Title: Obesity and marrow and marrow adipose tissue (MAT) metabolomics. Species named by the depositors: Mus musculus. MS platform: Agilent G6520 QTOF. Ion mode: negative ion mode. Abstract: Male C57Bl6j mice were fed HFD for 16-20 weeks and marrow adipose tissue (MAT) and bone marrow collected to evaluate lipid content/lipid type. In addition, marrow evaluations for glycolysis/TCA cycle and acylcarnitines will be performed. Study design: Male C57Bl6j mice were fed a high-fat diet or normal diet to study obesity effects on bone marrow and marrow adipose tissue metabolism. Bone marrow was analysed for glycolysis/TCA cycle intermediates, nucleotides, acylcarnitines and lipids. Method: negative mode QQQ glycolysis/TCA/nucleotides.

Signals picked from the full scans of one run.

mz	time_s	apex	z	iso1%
523.263	186	9.0e2	-	-
257.821	186	8.4e2	-	-
541.272	186	7.8e2	-	-
557.261	186	7.6e2	-	-
699.348	187	1.5e3	-	-
497.227	187	1.2e3	-	-
641.306	187	1.1e3	-	-
490.270	187	8.2e2	-	-
788.542	187	7.9e2	-	-
565.284	188	1.3e3	-	-
423.188	188	1.3e3	-	-
609.315	188	1.2e3	-	-
595.299	188	1.2e3	1	38
333.157	188	1.1e3	-	-
385.190	188	1.0e3	-	-
481.224	189	1.0e3	-	-
418.223	189	9.8e2	-	-
165.024	189	9.7e2	-	-
474.244	189	8.7e2	-	-
297.159	189	8.6e2	-	-
458.225	189	8.3e2	-	-
331.920	189	8.1e2	-	-
555.269	189	7.9e2	-	-
381.139	190	1.3e3	-	-
545.287	190	1.2e3	-	-
211.065	190	1.2e3	-	-
635.349	190	1.1e3	-	-
388.142	190	1.1e3	-	-
185.155	190	1.1e3	-	-
315.162	190	1.0e3	-	-
511.238	190	1.0e3	-	-
509.237	190	9.7e2	-	-
164.838	190	9.5e2	-	-
341.034	190	9.1e2	-	-
283.191	190	8.9e2	-	-
377.184	190	8.8e2	-	-
357.173	190	8.3e2	-	-
504.266	190	7.8e2	-	-
315.255	191	1.3e3	-	-
472.251	191	1.1e3	-	-
